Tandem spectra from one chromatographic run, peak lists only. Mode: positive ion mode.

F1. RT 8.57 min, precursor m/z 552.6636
STRONG, > 40 %	550.6265
WEAK, ≤ 10 %	80.9470, 109.0965, 141.1622, 158.9638, 178.8957, 180.9721, 181.0859, 198.9701, 216.1283, 275.0495, 284.2762, 296.2629, 298.3465, 299.3031, 299.3470, 300.3563, 363.7870, 369.7792, 414.7516, 421.1336, 468.9398, 505.1062, 536.5135, 549.7839, 550.5256, 550.7077, 551.0502

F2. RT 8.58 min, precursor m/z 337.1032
STRONG, > 40 %	337.1067
WEAK, ≤ 10 %	146.0044, 151.0078, 188.9048, 190.9086, 202.8723, 254.0976, 266.0456, 335.1788, 335.2541

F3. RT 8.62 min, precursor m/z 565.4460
STRONG, > 40 %	565.4446
MEDIUM, 10–40 %	117.0918, 226.9525, 282.2770, 352.7989, 563.3706
WEAK, ≤ 10 %	81.0311, 95.0514, 111.0067, 144.0912, 147.0827, 157.1029, 177.0573, 269.9783, 283.2874, 284.8127, 285.2299, 286.8182, 297.2568, 302.8556, 310.3225, 326.2351, 328.7980, 331.7194, 353.7984, 371.7549, 397.0310, 409.2587, 426.7164, 442.3979, 447.2217, 472.8188, 500.4841, 518.6028, 528.2618, 563.3298

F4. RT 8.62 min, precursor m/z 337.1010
STRONG, > 40 %	107.0862, 134.9997, 137.0941, 167.9241, 169.0310, 221.1269, 222.8860, 257.2662, 272.8513, 308.8532, 309.9152, 318.1378

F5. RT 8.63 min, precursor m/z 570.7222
STRONG, > 40 %	570.7206
MEDIUM, 10–40 %	186.1259, 300.2909, 568.5499
WEAK, ≤ 10 %	107.9666, 129.1004, 140.0757, 142.9323, 143.0651, 164.1500, 203.1500, 207.0600, 215.1436, 269.2161, 274.0016, 279.2315, 280.8201, 282.8154, 284.2992, 284.8194, 318.2769, 342.7682, 346.7935, 369.3440, 380.0978, 402.1696, 426.3039, 484.2375, 528.8449, 532.9629, 538.0933, 567.8588, 568.4002

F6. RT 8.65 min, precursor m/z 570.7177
STRONG, > 40 %	570.7202
MEDIUM, 10–40 %	184.8814, 226.9515, 336.9258, 553.6386, 553.7683, 568.5629
WEAK, ≤ 10 %	80.9471, 82.9441, 90.9696, 140.0674, 203.1268, 208.8932, 230.8930, 250.9987, 252.2593, 264.2664, 267.1842, 282.2810, 283.2822, 284.7552, 305.8725, 310.2932, 311.2979, 348.7767, 360.9948, 370.7155, 400.2165, 404.8988, 409.2583, 489.8730, 490.6965, 515.7043, 564.0626, 567.4310, 568.4655

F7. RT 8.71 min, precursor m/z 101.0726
STRONG, > 40 %	101.0699
MEDIUM, 10–40 %	100.1126
WEAK, ≤ 10 %	100.5089

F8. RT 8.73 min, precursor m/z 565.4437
STRONG, > 40 %	282.2801, 565.4482
MEDIUM, 10–40 %	195.1251, 201.0974, 226.9572, 247.8268, 267.1683, 284.8146, 300.3210, 310.3179, 311.2340, 312.3064, 352.8019, 474.4418, 562.3757, 563.3876
WEAK, ≤ 10 %	81.0713, 137.1317, 184.8939, 206.1440, 233.9052, 235.0989, 252.8908, 299.3100, 300.2792, 309.3281, 311.0198, 311.3082, 327.3345, 382.1154, 391.2608, 409.1109, 409.2087, 473.7529, 500.7029, 562.8228

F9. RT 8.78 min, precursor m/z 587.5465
STRONG, > 40 %	587.5432
MEDIUM, 10–40 %	190.9041
WEAK, ≤ 10 %	80.9461, 82.0287, 90.9771, 99.0784, 106.9629, 115.0836, 117.0911, 146.9090, 184.8862, 185.8970, 192.9649, 216.9283, 226.9552, 284.8147, 298.9540, 317.2226, 341.8806, 343.7739, 352.7992, 417.8383, 418.7696, 420.7881, 445.2645, 530.3662, 545.2946, 547.0062, 585.3882, 585.4583, 585.5333

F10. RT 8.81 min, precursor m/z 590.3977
STRONG, > 40 %	587.5510, 588.5564, 590.3985
MEDIUM, 10–40 %	264.2707
WEAK, ≤ 10 %	81.0322, 93.0545, 135.0984, 136.0536, 216.9265, 249.9178, 282.1875, 282.2545, 284.8147, 298.0850, 298.1355, 300.1262, 341.2311, 345.7809, 346.7873, 354.8141, 357.1768, 384.7044, 414.7632, 424.7376, 430.2885, 458.3006, 468.8181, 502.8719, 546.3597, 548.9534, 587.4518, 588.6708

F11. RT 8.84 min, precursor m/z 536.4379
STRONG, > 40 %	536.4412
MEDIUM, 10–40 %	119.0890, 132.9901, 133.1019, 184.8879, 197.1297, 243.2151, 267.2134, 282.2792, 388.3035, 444.3735, 445.3741, 516.4162
WEAK, ≤ 10 %	80.9473, 90.9740, 115.8928, 140.0633, 147.1067, 152.9972, 156.0944, 169.1050, 186.9829, 194.9990, 221.0860, 251.1812, 258.0529, 263.1778, 302.9131, 352.8014, 381.8188, 428.7486, 444.3174, 470.3289, 488.7836, 489.8090, 499.2922

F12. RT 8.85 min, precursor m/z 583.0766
STRONG, > 40 %	97.1006, 111.1173, 125.1358, 133.1003, 166.2014, 168.0738, 186.1187, 226.9651, 244.1613, 248.8561, 262.8676, 266.2933, 282.3011, 284.8294, 299.0663, 301.8822, 312.3273, 331.2232, 350.8141, 480.9418, 502.8148, 524.2877, 543.4499, 545.8564, 566.4790
MEDIUM, 10–40 %	125.0994, 208.9166, 226.2431, 247.8383, 247.8771, 273.1912, 280.2485, 299.3107, 376.9846, 400.2545, 415.2212

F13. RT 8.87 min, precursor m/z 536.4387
STRONG, > 40 %	536.4380
MEDIUM, 10–40 %	119.0811, 121.0996, 156.0890, 236.2389, 282.2809, 444.3750, 445.3870, 516.4721, 517.4733
WEAK, ≤ 10 %	80.9474, 123.0986, 146.1088, 158.1066, 169.1034, 182.1156, 187.1503, 195.9728, 237.2362, 254.2001, 282.2397, 283.2775, 284.8200, 288.8297, 289.1989, 295.2439, 301.9151, 305.1306, 332.8208, 336.2852, 359.2570, 365.1613, 371.1797, 389.3092, 404.9239, 521.4095

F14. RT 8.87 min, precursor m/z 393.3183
STRONG, > 40 %	393.3170
MEDIUM, 10–40 %	90.9762, 200.1656, 226.9509, 267.1811, 268.1855, 269.1896
WEAK, ≤ 10 %	109.1014, 143.1042, 158.9653, 165.1653, 181.0792, 184.8517, 184.8960, 190.9005, 209.0793, 213.1291, 214.1328, 221.1413, 227.0313, 238.1646, 251.0839, 253.1627, 254.9911, 277.9214, 279.1529, 279.1901, 319.1710, 323.2596, 344.7907, 346.7901, 352.8959, 354.0074, 361.2695, 375.1875, 391.8166

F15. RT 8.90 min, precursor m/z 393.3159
STRONG, > 40 %	393.3162
MEDIUM, 10–40 %	90.9750, 158.9645, 226.9516, 251.1848, 268.1820
WEAK, ≤ 10 %	81.0727, 107.9667, 122.1049, 143.0857, 149.1379, 171.1057, 175.1048, 179.0657, 181.0763, 184.8876, 198.1205, 204.9948, 214.1098, 216.1415, 221.1340, 227.0219, 253.1393, 255.2039, 265.1966, 267.1190, 267.8801, 268.2585, 269.1905, 305.8923, 307.0129, 326.9405, 346.7900, 348.9260, 357.9077, 391.1859

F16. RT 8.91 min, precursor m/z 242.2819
STRONG, > 40 %	242.2849
MEDIUM, 10–40 %	184.8878
WEAK, ≤ 10 %	85.1034, 99.1175, 168.0745, 182.8931, 201.0634, 210.8825

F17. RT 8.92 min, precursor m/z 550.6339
STRONG, > 40 %	550.6268
MEDIUM, 10–40 %	298.3499
WEAK, ≤ 10 %	90.9757, 133.0898, 135.1215, 174.9128, 177.0495, 181.0820, 184.8667, 184.8900, 194.0027, 207.0233, 237.2206, 252.8704, 285.8141, 295.0031, 300.3608, 349.2474, 357.0489, 381.3140, 383.7290, 411.7611, 440.2070, 451.0633, 456.7867, 459.6732, 490.3102, 496.7000, 506.6754, 508.0298, 512.7010, 519.8300, 547.4025, 548.3128, 548.3495, 548.6168

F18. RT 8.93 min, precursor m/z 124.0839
STRONG, > 40 %	124.0870
WEAK, ≤ 10 %	83.0611, 84.0281, 84.0421, 102.9533, 107.0608

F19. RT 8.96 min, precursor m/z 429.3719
STRONG, > 40 %	429.3769
MEDIUM, 10–40 %	90.9757, 151.0752, 163.1106, 165.0919, 191.1054, 226.9530, 427.2994
WEAK, ≤ 10 %	86.1030, 108.9871, 114.1265, 151.1292, 158.9630, 166.1008, 173.1284, 179.1095, 179.9055, 182.9940, 188.1172, 200.9494, 209.9160, 226.9132, 233.1491, 240.2748, 277.1769, 287.2759, 303.2431, 337.3220, 371.1669, 372.1463, 380.9721, 407.9632, 411.3640, 418.7759, 420.2741, 427.2503

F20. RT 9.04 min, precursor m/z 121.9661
STRONG, > 40 %	121.9653
WEAK, ≤ 10 %	105.0446

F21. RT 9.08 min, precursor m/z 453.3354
STRONG, > 40 %	187.0390, 453.3325
MEDIUM, 10–40 %	90.9763, 188.0424, 284.8166, 311.0297
WEAK, ≤ 10 %	80.9517, 118.9491, 158.9660, 164.9216, 185.8856, 205.0476, 208.8294, 216.9191, 218.9322, 252.8733, 282.8159, 290.2575, 302.8227, 316.8466, 318.7497, 318.9940, 320.8658, 329.1127, 336.7899, 337.8499, 338.8451, 346.7793, 382.2870, 383.0052, 386.9117, 387.0045, 415.3788, 430.7955, 431.0177, 451.3205

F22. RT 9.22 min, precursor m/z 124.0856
STRONG, > 40 %	124.0870
WEAK, ≤ 10 %	83.0598, 102.9547, 114.9015, 116.9688

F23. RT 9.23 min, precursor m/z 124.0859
STRONG, > 40 %	124.0865
WEAK, ≤ 10 %	83.0602, 115.9621, 122.0278

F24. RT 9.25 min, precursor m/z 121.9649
STRONG, > 40 %	121.9663
WEAK, ≤ 10 %	121.0895, 122.0642

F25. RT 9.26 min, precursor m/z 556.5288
STRONG, > 40 %	538.5185, 556.5353
MEDIUM, 10–40 %	80.9482, 158.9620, 284.2920, 285.3017, 310.2778, 342.7688, 539.5269, 540.5239
WEAK, ≤ 10 %	218.8984, 225.0704, 237.2211, 254.2409, 266.2869, 270.2811, 284.8217, 298.3170, 302.2952, 336.9312, 344.7807, 350.9926, 352.7927, 366.1393, 386.7392, 389.1369, 393.9810, 408.9934, 419.0806, 420.7864, 520.5027, 553.3439, 553.5460, 553.8508, 554.3589, 554.8697

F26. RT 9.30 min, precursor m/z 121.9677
STRONG, > 40 %	121.9678
WEAK, ≤ 10 %	95.0573

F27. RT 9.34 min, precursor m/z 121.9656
STRONG, > 40 %	121.9667
WEAK, ≤ 10 %	94.0602

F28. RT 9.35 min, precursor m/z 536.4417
STRONG, > 40 %	444.3750, 536.4445
MEDIUM, 10–40 %	119.0834, 133.1024, 147.1159, 159.1200, 175.1533, 183.1156, 185.1322, 189.1620, 195.1220, 200.9533, 209.1422, 262.2512, 445.3795, 518.4944, 519.4992
WEAK, ≤ 10 %	81.0732, 123.1157, 128.0611, 149.1379, 157.0930, 177.1645, 184.1229, 184.9054, 187.1505, 223.1458, 253.1967, 266.2046, 280.2723, 281.2258, 282.2801, 286.9873, 429.3578, 443.3904, 500.4896

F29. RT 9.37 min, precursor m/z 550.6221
STRONG, > 40 %	550.6301
MEDIUM, 10–40 %	298.3506
WEAK, ≤ 10 %	80.9446, 82.9468, 90.9770, 135.1168, 143.0883, 167.0417, 174.1372, 190.0190, 216.9248, 218.9157, 226.9612, 243.9361, 264.2677, 270.2707, 280.2537, 280.9048, 284.9122, 294.2307, 294.9259, 299.3505, 303.1479, 305.7003, 308.2937, 316.8447, 337.0962, 354.8074, 374.9915, 387.7986, 434.9328, 489.3737, 490.3388, 492.3159, 533.5206, 548.3985

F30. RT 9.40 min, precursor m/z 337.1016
STRONG, > 40 %	337.1063
MEDIUM, 10–40 %	268.9943
WEAK, ≤ 10 %	97.1022, 99.0435, 167.0643, 169.0281, 184.8876, 200.1104, 203.9907, 217.8820, 271.0930, 287.0053, 335.2233

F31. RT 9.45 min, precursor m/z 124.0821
STRONG, > 40 %	83.0604, 97.0742, 115.9650, 116.9700

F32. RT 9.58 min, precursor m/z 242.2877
STRONG, > 40 %	242.2857
WEAK, ≤ 10 %	85.0989, 90.9725, 107.9735, 134.0773, 162.1059, 172.1188, 205.1587, 215.2522, 226.1006

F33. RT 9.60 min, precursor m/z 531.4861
STRONG, > 40 %	226.9535, 531.4856
MEDIUM, 10–40 %	158.9635
WEAK, ≤ 10 %	80.9484, 90.9749, 107.9656, 168.0273, 177.1662, 179.1046, 183.1219, 184.8919, 190.9073, 192.8833, 197.9637, 208.8903, 226.8733, 228.9464, 237.1368, 244.9608, 271.3334, 294.9403, 326.9026, 350.7928, 352.8076, 369.1667, 386.9591, 402.8977, 416.8911, 438.0424, 462.9285, 463.0585, 464.9556, 512.1866, 528.2127, 529.1793, 529.7870

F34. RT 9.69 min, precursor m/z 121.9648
STRONG, > 40 %	121.9651
WEAK, ≤ 10 %	122.0716, 122.0979

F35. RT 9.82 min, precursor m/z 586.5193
STRONG, > 40 %	305.2480, 586.5236
MEDIUM, 10–40 %	80.9450, 90.9746, 95.0650, 107.0844, 119.0850, 121.0656, 123.1138, 125.1285, 128.9494, 131.0875, 135.1084, 145.1020, 158.9539, 165.0618, 177.1727, 216.9251, 218.9223, 226.9519, 234.0191, 236.2347, 247.9272, 251.2311, 258.0760, 269.0143, 284.8159, 306.2499, 352.8926, 353.0502, 362.9328, 381.9041, 382.9405, 384.9946, 539.0225, 542.9066

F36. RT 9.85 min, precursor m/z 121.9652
STRONG, > 40 %	121.9651
MEDIUM, 10–40 %	122.0700
WEAK, ≤ 10 %	122.0981

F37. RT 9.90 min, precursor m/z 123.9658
STRONG, > 40 %	123.9653
MEDIUM, 10–40 %	83.0574, 84.0477, 84.0787

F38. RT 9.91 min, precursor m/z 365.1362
STRONG, > 40 %	90.9756, 158.9627, 226.9480, 365.1375
MEDIUM, 10–40 %	319.0535
WEAK, ≤ 10 %	125.0144, 129.9889, 162.9982, 173.0165, 196.9882, 227.9590, 276.9529, 279.2654, 296.1026, 297.1090, 323.0950, 347.2874, 363.1678

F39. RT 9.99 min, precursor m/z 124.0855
STRONG, > 40 %	124.0872
WEAK, ≤ 10 %	83.0573, 100.9472

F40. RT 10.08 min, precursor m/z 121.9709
STRONG, > 40 %	103.9526

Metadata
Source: Homo sapiens
Mass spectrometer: impact
Extract: ethanol-water (9:1)
Method: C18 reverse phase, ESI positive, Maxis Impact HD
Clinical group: healthy
Time: day 18
Material: feces
Study: Malawi Legume Study
Tags: Stool, metabolomics
